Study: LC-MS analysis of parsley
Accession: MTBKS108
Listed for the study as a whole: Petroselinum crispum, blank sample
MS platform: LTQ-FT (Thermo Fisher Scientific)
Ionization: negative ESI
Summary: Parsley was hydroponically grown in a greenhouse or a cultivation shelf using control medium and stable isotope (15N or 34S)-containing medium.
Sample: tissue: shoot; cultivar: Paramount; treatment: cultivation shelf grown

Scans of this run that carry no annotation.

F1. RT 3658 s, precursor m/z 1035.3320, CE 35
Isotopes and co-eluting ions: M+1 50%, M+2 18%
Product m/z	INTENSITY
435.8315	0.283
696.2631	0.224
729.4792	0.219
773.3893	0.324
791.4337	0.250
804.9807	1.000
991.9299	0.992
992.5823	0.650
1017.7028	0.443
1018.5815	0.215

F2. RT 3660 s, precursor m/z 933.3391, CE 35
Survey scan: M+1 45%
Product m/z	INTENSITY
889.3326	1.000

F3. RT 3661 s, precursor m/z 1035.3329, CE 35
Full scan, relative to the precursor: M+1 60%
Product m/z	INTENSITY
565.3563	0.180
695.2028	0.512
703.5894	0.406
727.4703	0.636
759.4987	1.000
779.6863	0.203
835.4679	0.221
870.6841	0.417
911.7393	0.416
949.6464	0.237
991.1353	0.657
1000.4822	0.434
1011.7290	0.210
1017.6893	0.179

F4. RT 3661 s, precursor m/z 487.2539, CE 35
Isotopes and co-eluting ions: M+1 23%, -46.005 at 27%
Product m/z	INTENSITY
441.1275	1.000
451.2440	0.027
455.2835	0.021
469.0552	0.035

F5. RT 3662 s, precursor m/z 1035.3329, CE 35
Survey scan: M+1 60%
Product m/z	INTENSITY
565.2306	0.143
609.4187	0.262
616.4271	0.457
622.5809	0.347
796.5754	0.359
896.0320	1.000
991.7925	0.521
993.0038	0.211
1004.5271	0.244
1005.3073	0.160
1018.4574	0.264

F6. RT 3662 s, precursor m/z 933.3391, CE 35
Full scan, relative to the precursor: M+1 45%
Product m/z	INTENSITY
646.6777	0.031
655.4404	0.024
800.1961	0.049
849.2986	0.020
889.3994	0.604
890.4963	1.000
898.2193	0.028
915.5129	0.044

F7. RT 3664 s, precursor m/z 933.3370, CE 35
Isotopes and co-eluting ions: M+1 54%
Product m/z	INTENSITY
889.3709	1.000

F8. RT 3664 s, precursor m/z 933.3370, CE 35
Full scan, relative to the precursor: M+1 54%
Product m/z	INTENSITY
563.2936	0.023
589.3657	0.025
889.3962	0.275
890.4929	1.000
912.5510	0.024

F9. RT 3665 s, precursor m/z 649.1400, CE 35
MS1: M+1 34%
Product m/z	INTENSITY
267.3229	0.050
271.3338	0.041
283.1885	0.022
303.2451	0.026
342.2972	0.025
362.0966	0.056
431.0950	0.063
442.2693	0.812
443.5139	0.035
465.3298	0.047
475.6709	0.047
478.0134	0.044
482.4258	0.035
500.3112	0.037
528.4605	0.062
532.5706	0.024
533.5212	0.020
536.2612	0.033
553.5112	0.037
563.8771	0.064
584.7726	0.035
587.7176	0.029
588.5244	0.065
600.1790	0.024
603.7801	0.048
605.0850	0.076
606.3365	1.000
607.5557	0.023
612.9350	0.039
622.5261	0.061
631.2693	0.096
632.2897	0.700

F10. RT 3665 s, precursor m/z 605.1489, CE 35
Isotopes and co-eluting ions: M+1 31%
Product m/z	INTENSITY
269.0836	1.000
311.1194	0.036
443.3123	0.065
455.3677	0.031
473.3080	0.368
545.2014	0.390
563.3355	0.609

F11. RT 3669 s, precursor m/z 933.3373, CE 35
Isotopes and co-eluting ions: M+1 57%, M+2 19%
Product m/z	INTENSITY
889.3879	1.000

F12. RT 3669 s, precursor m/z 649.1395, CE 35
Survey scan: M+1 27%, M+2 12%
Product m/z	INTENSITY
289.0902	0.039
451.9164	0.020
605.1718	1.000
616.5695	0.033
630.5491	0.052
631.3989	0.050

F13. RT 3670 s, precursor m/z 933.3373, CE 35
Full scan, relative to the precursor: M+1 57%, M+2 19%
Product m/z	INTENSITY
890.2599	1.000
902.5380	0.033
908.1777	0.026
915.6522	0.031

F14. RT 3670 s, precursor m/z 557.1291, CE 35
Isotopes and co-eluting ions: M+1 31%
Product m/z	INTENSITY
513.3306	0.127
514.2527	1.000
535.3310	0.027
539.2210	0.021
540.4395	0.026

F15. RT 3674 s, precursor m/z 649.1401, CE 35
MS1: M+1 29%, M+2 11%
Product m/z	INTENSITY
502.4446	0.021
504.8922	0.030
557.3934	0.024
568.0348	0.035
605.2006	1.000
613.1457	0.026
630.3066	0.074
631.0905	0.051

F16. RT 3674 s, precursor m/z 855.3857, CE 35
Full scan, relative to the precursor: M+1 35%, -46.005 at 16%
Product m/z	INTENSITY
482.2891	0.026
506.3295	0.021
519.4156	0.037
563.0941	0.084
597.3480	0.041
629.2471	0.134
729.5377	0.020
741.8398	0.059
760.5406	0.038
769.0727	0.045
773.5362	0.039
775.1669	0.058
791.1564	0.022
807.6752	0.027
809.1281	0.057
811.3526	1.000
818.6224	0.060
823.3566	0.172
836.1275	0.038

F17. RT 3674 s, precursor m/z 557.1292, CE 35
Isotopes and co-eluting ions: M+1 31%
Product m/z	INTENSITY
349.0928	0.023
472.3141	0.024
513.5191	0.191
514.2620	1.000
540.3720	0.045

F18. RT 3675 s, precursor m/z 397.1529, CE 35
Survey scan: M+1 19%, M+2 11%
Product m/z	INTENSITY
138.8998	0.024
241.0554	1.000
351.2794	0.038

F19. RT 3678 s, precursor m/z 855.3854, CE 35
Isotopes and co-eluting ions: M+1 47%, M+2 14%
Product m/z	INTENSITY
378.4102	0.029
417.3912	0.022
445.6940	0.054
469.2305	0.022
491.7209	0.027
503.2573	0.024
539.0464	0.054
545.3167	0.038
561.4192	0.044
563.4095	0.218
587.2896	0.062
605.4965	0.025
643.0248	0.033
679.2574	0.066
745.1781	0.020
753.1141	0.027
759.7687	0.090
793.3851	0.058
811.3066	1.000
811.9987	0.032
822.5790	0.026
823.4021	0.068
834.5621	0.029
836.7786	0.069
839.1808	0.063

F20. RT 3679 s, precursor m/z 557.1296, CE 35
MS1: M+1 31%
Product m/z	INTENSITY
471.2332	0.038
513.1517	1.000

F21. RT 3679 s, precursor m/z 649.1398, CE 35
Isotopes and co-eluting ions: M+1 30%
Product m/z	INTENSITY
414.9896	0.037
587.5043	0.026
588.2877	0.036
605.2703	1.000
630.2583	0.055
631.2881	0.070

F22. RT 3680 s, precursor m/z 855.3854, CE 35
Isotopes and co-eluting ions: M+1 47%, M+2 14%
Product m/z	INTENSITY
305.9125	0.047
355.0037	0.035
418.4193	0.068
457.7415	0.030
469.2629	0.025
471.1451	0.064
474.2728	0.029
496.5230	0.037
502.4074	0.086
503.3724	0.027
511.3315	0.050
517.5021	0.022
525.3958	0.029
539.9813	0.044
560.3843	0.114
564.1153	0.029
587.3266	0.221
600.7482	0.038
605.4764	0.046
622.8708	0.042
640.4515	0.042
659.3489	0.122
678.2624	0.052
682.4870	0.023
692.6434	0.101
770.5187	0.033
793.4241	0.135
794.3757	0.028
809.6378	0.036
811.2974	0.022
812.3758	1.000
820.4482	0.027
824.3566	0.120
824.9638	0.050
838.4398	0.058

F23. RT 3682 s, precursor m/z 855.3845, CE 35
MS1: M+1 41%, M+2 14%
Product m/z	INTENSITY
327.3387	0.041
471.2825	0.042
561.4453	0.028
563.2617	0.160
586.3268	0.029
587.5945	0.036
591.4124	0.033
625.7357	0.024
640.6674	0.051
647.5366	0.046
686.3681	0.026
718.4280	0.038
726.7929	0.072
756.2824	0.036
791.0103	0.049
809.2368	0.129
810.7242	0.127
811.4263	1.000
825.1190	0.030
834.2087	0.144
836.1070	0.033
837.4484	0.025

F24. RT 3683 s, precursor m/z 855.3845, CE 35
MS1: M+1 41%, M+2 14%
Product m/z	INTENSITY
306.0413	0.153
324.1126	0.052
351.3597	0.263
357.1323	0.049
471.3606	0.046
487.4750	0.127
525.2895	0.076
532.4514	0.066
543.6846	0.055
545.6125	0.071
549.2106	0.046
559.3068	0.112
568.4500	0.076
577.0270	0.090
664.6329	0.043
670.6158	0.046
674.8378	0.076
679.4287	0.073
689.4005	0.095
725.8225	0.065
734.4769	0.082
741.5307	0.062
767.4111	0.044
769.5083	0.142
775.3189	0.145
778.1335	0.042
778.8814	0.118
793.3243	0.070
794.5010	0.054
795.8869	0.174
797.7315	0.118
809.4400	0.292
811.3463	1.000
812.5417	0.711
823.2835	0.450
825.0595	0.089

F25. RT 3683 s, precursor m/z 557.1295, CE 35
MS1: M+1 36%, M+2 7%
Product m/z	INTENSITY
349.1718	0.026
471.2821	0.036
513.1893	1.000

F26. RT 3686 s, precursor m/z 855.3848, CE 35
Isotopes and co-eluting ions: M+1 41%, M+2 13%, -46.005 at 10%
Product m/z	INTENSITY
307.2609	0.039
373.1559	0.033
399.1606	0.031
444.4852	0.102
471.3250	0.178
506.0651	0.109
563.2930	0.081
564.2827	0.250
573.3334	0.052
587.2974	0.066
603.5125	0.077
605.3450	0.023
607.6962	0.021
613.1028	0.031
691.4139	0.041
693.8145	0.121
704.1232	0.102
708.1328	0.082
727.6704	0.031
744.1583	0.024
767.5706	0.059
780.8730	0.022
787.8297	0.137
793.4939	0.099
809.7736	0.220
811.3062	0.859
812.4136	1.000
815.3950	0.087
823.7781	0.178
825.2366	0.056
837.5595	0.181
838.8346	0.075

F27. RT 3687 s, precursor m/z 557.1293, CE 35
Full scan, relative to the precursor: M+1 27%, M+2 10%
Product m/z	INTENSITY
471.1823	0.030
513.2285	1.000

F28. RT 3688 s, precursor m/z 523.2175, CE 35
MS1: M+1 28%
Product m/z	INTENSITY
215.1089	0.055
225.2734	0.083
273.0837	0.029
283.0184	0.045
307.3830	0.042
329.3824	0.143
347.1298	0.067
371.1213	0.200
393.2141	0.189
408.7209	0.032
415.2773	0.068
419.4514	0.185
427.1064	0.055
428.9088	0.094
461.2776	0.055
465.3208	0.050
469.2451	0.128
475.4343	0.055
477.2604	0.087
479.2623	0.308
487.3981	0.085
495.6064	0.086
504.1432	0.124
505.3319	1.000

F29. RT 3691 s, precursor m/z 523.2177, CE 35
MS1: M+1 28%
Product m/z	INTENSITY
229.1606	0.030
241.0860	0.107
289.3057	0.035
313.3082	0.061
345.6544	0.093
356.3029	0.065
359.3352	0.149
406.2173	0.058
407.3189	0.037
413.0775	0.101
419.3788	0.138
434.9725	0.120
439.6662	0.061
447.1298	0.076
457.2346	0.291
461.4628	0.202
467.4055	0.029
476.1195	0.095
477.3987	0.404
479.7997	0.564
487.5591	0.438
488.4796	0.099
505.4305	1.000
507.8947	0.105

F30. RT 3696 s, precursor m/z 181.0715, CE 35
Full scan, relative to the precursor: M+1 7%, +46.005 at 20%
Product m/z	INTENSITY
58.9012	0.047
70.9380	0.054
72.9259	0.026
84.9706	0.050
86.9859	0.025
88.8789	0.276
100.8867	0.426
112.9008	0.093
115.0418	0.043
118.9433	0.346
130.9013	0.160
143.0333	0.106
148.9621	0.095
160.9780	0.077
163.0067	1.000

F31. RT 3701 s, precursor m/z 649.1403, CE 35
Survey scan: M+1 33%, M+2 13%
Product m/z	INTENSITY
255.0111	0.021
329.1517	0.031
339.1761	0.027
505.3330	0.021
587.6681	0.025
605.2502	1.000
613.4670	0.029
617.0889	0.028
630.3608	0.074
631.2839	0.094

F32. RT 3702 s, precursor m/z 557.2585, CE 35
Product m/z	INTENSITY
471.0875	0.021
497.2368	0.026
513.2589	1.000
539.1998	0.039

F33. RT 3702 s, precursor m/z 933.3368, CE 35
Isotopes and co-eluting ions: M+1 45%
Product m/z	INTENSITY
845.3228	0.053
847.5910	0.037
858.9417	0.023
873.6898	0.022
889.4456	1.000

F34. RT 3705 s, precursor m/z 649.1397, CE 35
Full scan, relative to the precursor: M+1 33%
Product m/z	INTENSITY
569.3872	0.025
597.0892	0.046
605.3505	1.000
613.2569	0.021
630.3989	0.037
631.3329	0.068
639.5037	0.036

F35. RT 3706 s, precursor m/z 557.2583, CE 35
Product m/z	INTENSITY
471.3020	0.021
497.2023	0.027
513.2054	1.000

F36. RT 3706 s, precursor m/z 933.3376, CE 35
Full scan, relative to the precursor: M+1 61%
Product m/z	INTENSITY
398.4233	0.024
587.4844	0.023
603.5670	0.022
799.1435	0.046
847.6468	0.037
889.3857	1.000
906.0389	0.035
915.2451	0.048

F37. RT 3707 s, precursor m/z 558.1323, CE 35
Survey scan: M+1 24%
Product m/z	INTENSITY
173.0742	0.045
175.0801	0.021
350.2354	0.025
439.0997	0.031
467.0125	0.028
472.1531	0.043
497.4103	0.078
498.2704	0.020
511.4100	0.030
513.1751	0.164
514.2198	1.000
539.2065	0.079
540.3818	0.059

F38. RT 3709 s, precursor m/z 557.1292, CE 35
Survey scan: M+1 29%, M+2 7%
Product m/z	INTENSITY
349.1813	0.033
471.2848	0.035
513.1292	1.000
539.2369	0.033

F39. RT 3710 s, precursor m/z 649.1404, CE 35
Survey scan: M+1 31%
Product m/z	INTENSITY
272.0743	0.026
316.0998	0.030
525.3497	0.049
587.8370	0.024
603.1378	0.025
604.7602	0.092
605.3741	1.000
631.4340	0.043
639.2781	0.021

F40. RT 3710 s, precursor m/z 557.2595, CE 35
Product m/z	INTENSITY
349.0978	0.024
471.1017	0.021
513.1554	1.000
539.2468	0.031
